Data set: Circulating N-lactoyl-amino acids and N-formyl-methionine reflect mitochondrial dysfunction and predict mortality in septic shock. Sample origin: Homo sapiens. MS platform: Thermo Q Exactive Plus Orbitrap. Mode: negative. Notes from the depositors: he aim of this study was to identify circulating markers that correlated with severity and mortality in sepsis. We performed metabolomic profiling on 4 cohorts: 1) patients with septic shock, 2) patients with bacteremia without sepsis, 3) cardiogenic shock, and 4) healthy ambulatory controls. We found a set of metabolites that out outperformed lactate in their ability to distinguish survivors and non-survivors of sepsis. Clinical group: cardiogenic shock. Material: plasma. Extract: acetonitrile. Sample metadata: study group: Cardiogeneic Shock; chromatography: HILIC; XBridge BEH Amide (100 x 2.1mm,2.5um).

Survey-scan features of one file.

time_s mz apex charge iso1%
334 156.927 1.2e6 - -
334 231.058 7.9e5 - -
335 506.888 2.0e6 1 14
335 228.039 7.5e5 - -
335 452.902 7.5e5 1 10
335 91.059 7.5e5 - -
336 310.935 5.3e6 1 7
336 408.912 4.2e6 - -
336 114.980 3.6e6 - -
336 392.880 1.5e6 1 9
336 410.909 1.3e6 - -
336 686.811 1.2e6 1 18
336 588.834 9.7e5 1 12
336 490.857 7.5e5 1 11
337 158.970 2.4e6 1 6
337 156.925 1.2e6 - -
337 212.958 1.1e6 - -
339 294.903 2.1e6 1 6
340 216.028 1.4e7 1 6
340 315.042 3.9e6 1 10
340 229.176 2.1e6 1 8
340 220.119 1.5e6 1 10
340 146.082 7.8e5 - -
340 152.120 7.4e5 - -
341 118.051 2.5e7 1 4
341 89.025 5.0e6 - -
341 275.065 1.9e6 - -
341 137.996 1.8e6 1 5
341 119.017 1.2e6 1 6
342 298.115 1.0e6 1 12
342 101.061 7.9e5 - -
343 127.051 1.6e6 - -
343 83.025 1.6e6 - -
343 101.025 1.4e6 - -
343 195.051 8.1e5 - -
344 74.025 5.4e6 1 4
344 336.972 3.0e6 - -
344 172.002 1.8e6 - -
344 174.009 1.8e6 - -
346 320.997 1.5e7 1 9
346 158.035 9.2e6 - -
346 156.028 8.6e6 1 6
346 238.994 4.8e6 - -
346 200.054 4.4e6 - -
346 500.978 2.1e6 - -
346 360.990 2.0e6 - -
346 278.987 1.7e6 - -
346 582.981 1.3e6 - -
346 196.984 1.1e6 - -
346 170.044 7.9e5 - -
347 403.000 1.2e7 1 11
347 485.004 7.4e6 1 12
347 567.006 4.5e6 1 17
347 320.034 1.3e6 - -
347 322.041 1.3e6 - -
347 402.037 1.3e6 - -
347 238.031 1.2e6 - -
347 404.044 1.1e6 - -
347 442.993 1.1e6 - -
347 590.968 1.1e6 - -
347 672.971 9.8e5 - -
347 240.038 9.3e5 - -
348 141.011 4.9e6 - -
348 649.010 2.4e6 1 19
348 731.013 1.2e6 - -
348 141.007 1.1e6 - -
349 124.002 2.2e7 1 3
349 373.011 1.5e6 - -
349 82.003 9.1e5 - -
350 141.017 7.5e8 1 4
350 305.024 1.6e8 1 9
350 223.020 1.1e8 1 7
350 387.027 1.1e8 1 11
350 469.030 5.9e7 1 13
350 715.039 7.5e6 1 23
350 127.001 4.9e6 - -
350 821.003 2.0e6 1 26
350 291.008 1.6e6 - -
351 879.045 1.3e6 1 24
351 127.997 7.8e5 - -
351 116.972 7.1e5 - -
352 551.033 3.0e7 1 15
352 633.036 1.5e7 1 19
352 797.042 2.5e6 1 23
352 903.006 1.2e6 1 23
352 455.014 8.8e5 - -
352 140.998 8.6e5 - -
352 209.004 7.7e5 - -
352 305.009 7.6e5 - -
352 223.011 7.1e5 - -
354 127.051 1.0e6 - -
354 961.048 7.8e5 1 25
355 145.062 2.0e7 1 5
355 227.065 1.8e7 1 7
355 309.068 5.5e6 1 11
355 391.072 4.4e6 1 11
355 473.074 3.2e6 1 15
355 555.077 2.0e6 1 18
355 167.044 1.3e6 - -
355 249.047 1.0e6 - -
355 637.081 9.6e5 1 28
355 413.053 7.8e5 - -
356 154.062 4.0e6 1 9
357 107.046 2.5e6 - -
358 236.065 2.2e6 1 10
358 104.036 1.7e6 - -
359 189.049 5.0e6 1 2
359 186.038 3.0e6 1 8
359 435.058 8.8e5 - -
359 271.052 8.7e5 - -
360 353.055 1.1e6 - -
362 213.049 1.6e6 - -
362 131.046 1.4e6 - -
363 215.068 1.8e6 - -
363 237.049 8.2e5 - -
364 141.036 1.0e6 - -
365 140.999 8.8e5 - -
366 154.062 2.4e6 - -
366 146.046 8.5e5 - -
366 696.989 7.7e5 - -
366 119.017 7.2e5 - -
367 532.983 7.8e5 - -
369 141.072 2.9e6 1 5
369 140.960 2.2e6 - -
370 141.012 3.9e6 - -
370 614.986 8.3e5 - -
371 140.962 3.5e6 1 4
371 288.008 1.6e6 1 10
371 716.042 1.3e6 1 29
371 591.025 1.3e6 1 20
371 762.961 8.4e5 - -
371 142.996 8.3e5 - -
371 844.964 8.2e5 1 31
371 926.968 7.6e5 - -
372 141.022 4.4e6 - -
372 739.000 3.2e6 - -
372 797.042 2.0e6 1 27
372 225.024 1.4e6 - -
372 206.005 1.3e6 - -
372 141.026 1.2e6 - -
372 879.045 1.2e6 - -
372 82.003 9.4e5 - -
372 697.998 9.0e5 - -
372 750.981 7.5e5 - -
373 345.016 1.1e7 1 9
373 263.013 1.0e7 1 7
373 427.019 6.5e6 1 12
373 574.994 5.7e6 1 14
373 141.012 5.0e6 - -
373 656.997 4.8e6 1 15
373 410.988 4.7e6 1 9
373 492.991 4.6e6 1 12
373 509.022 4.1e6 1 15
373 141.073 3.7e6 1 4
373 141.024 2.0e6 - -
373 370.011 1.3e6 - -
373 615.995 1.1e6 1 18
373 668.978 1.0e6 - -
373 627.976 9.7e5 1 19
373 709.979 8.3e5 1 21
373 586.974 7.6e5 - -
374 181.010 1.8e7 1 4
374 99.007 1.4e7 1 2
374 122.022 2.0e6 - -
374 141.028 8.7e5 - -
375 246.981 2.4e6 1 5
375 328.985 1.9e6 1 9
377 83.025 2.2e6 - -
377 94.981 1.8e6 - -
377 92.035 8.5e5 - -
378 179.056 1.1e7 1 7
378 239.078 5.3e6 1 9
378 156.991 1.7e6 1 4
379 154.062 8.4e6 1 6
379 417.038 1.9e6 1 22
379 499.041 9.6e5 1 22
379 375.028 7.2e5 1 25
380 313.053 3.2e7 1 19
380 335.035 8.0e6 1 19
380 156.023 7.7e6 2 14
380 133.014 3.9e6 1 5
380 291.084 1.6e6 1 9
380 145.062 1.4e6 1 7
380 157.022 1.1e6 2 12
381 315.042 4.2e6 1 10
381 136.033 2.4e6 1 5
381 343.995 1.2e6 1 11
384 99.007 4.4e6 - -
384 112.937 2.1e6 - -
386 233.078 1.3e6 1 8
386 215.068 1.1e6 1 9
393 118.942 1.3e6 - -
393 98.956 7.3e5 - -
394 116.929 9.4e5 - -
394 200.945 8.1e5 - -
394 194.906 7.2e5 - -
398 101.061 9.5e5 - -
398 335.048 7.4e5 - -
399 389.051 7.6e6 1 12
400 313.066 6.9e6 1 12
400 605.157 2.7e6 1 25
401 291.084 1.1e9 1 11
401 145.038 1.2e7 - -
401 583.174 3.8e6 1 21
401 72.772 3.2e6 - -
401 123.043 2.9e6 - -
401 273.073 2.4e6 1 14
401 187.072 1.4e6 - -
401 143.083 1.2e6 - -
401 88.040 1.2e6 - -
401 145.540 1.1e6 - -
401 215.068 1.0e6 1 12
401 159.114 7.5e5 - -
402 329.031 1.0e8 1 10
402 164.012 8.4e7 2 12
402 621.121 1.3e7 1 22
402 659.068 2.6e6 1 22
402 247.094 2.4e6 1 11
402 913.212 1.9e6 1 33
402 166.008 1.7e6 2 17
402 951.159 1.0e6 1 34
402 233.078 8.7e5 1 17
403 290.921 2.4e6 3 44
403 333.023 1.8e6 - -
403 351.012 1.8e6 1 14
403 329.532 1.4e6 - -
403 494.049 8.0e5 - -
403 291.053 7.2e5 - -
405 291.249 2.1e6 1 11
405 92.035 7.4e5 - -
406 89.025 2.1e6 1 5
409 99.007 7.3e5 - -
415 191.020 1.9e6 1 7
415 136.033 1.5e6 1 5
415 101.061 9.4e5 - -
416 133.014 2.3e6 1 5
419 343.995 9.3e6 1 11
420 315.042 6.5e6 1 11
421 99.007 9.0e5 - -
423 89.025 2.0e6 - -
425 239.017 1.9e6 1 6
431 172.958 1.1e6 - -
431 154.062 9.0e5 - -
432 89.025 1.9e6 - -
441 172.958 1.5e6 - -
461 172.958 2.1e6 - -
467 101.061 7.6e5 - -
481 172.958 2.4e6 - -
486 173.104 2.3e6 1 6
490 89.025 1.9e6 - -
490 131.083 9.3e5 1 6
492 145.098 7.8e6 1 0
506 172.958 2.8e6 - -
522 172.958 2.9e6 - -
534 116.929 7.4e5 - -
540 344.999 1.4e6 1 16
541 172.958 2.5e6 - -
543 89.025 2.0e6 - -
544 342.000 7.5e5 1 10
545 343.995 1.2e7 - -
549 191.020 4.8e6 1 7
564 116.929 7.9e5 - -
581 172.958 3.4e6 - -
586 89.025 1.9e6 - -
598 172.958 3.5e6 - -
603 89.025 1.9e6 - -
622 172.958 3.6e6 - -
635 172.958 3.4e6 - -
636 141.017 2.5e6 - -
643 116.929 7.5e5 - -
644 172.958 3.5e6 - -
644 89.025 1.9e6 - -
656 172.958 3.3e6 - -
661 172.958 3.6e6 - -
686 89.025 1.9e6 - -
692 172.958 3.8e6 - -
696 89.025 1.9e6 - -
698 96.970 7.2e5 - -
702 172.958 3.9e6 - -
710 89.025 2.0e6 - -
713 89.025 1.8e6 - -
739 89.025 1.9e6 - -
766 89.025 1.7e6 - -
770 89.025 1.7e6 - -
778 89.025 1.8e6 - -
787 172.958 4.3e6 - -
788 116.929 1.6e6 - -
795 89.025 1.7e6 - -
800 172.958 4.6e6 1 0
829 89.025 1.8e6 - -
838 194.906 4.5e6 - -
838 116.929 2.8e6 - -
838 195.906 7.4e5 1 8
838 272.884 7.3e5 - -
845 232.925 7.2e5 - -
850 89.025 1.8e6 - -
855 255.233 1.1e6 1 17
857 283.265 8.7e5 1 17
858 166.984 9.1e5 1 3
859 141.017 2.0e6 - -
863 89.025 1.7e6 - -
884 116.929 2.8e6 - -
888 172.958 5.9e6 - -
888 196.994 7.5e5 - -
890 101.061 9.1e5 - -
891 315.042 1.2e6 1 11
891 154.948 8.8e5 - -
892 208.935 1.3e6 - -
893 94.981 1.3e6 - -
900 94.981 1.6e6 - -
911 94.981 2.1e6 - -
924 83.025 1.1e6 - -
925 94.981 2.3e6 1 3
925 119.017 8.7e5 - -
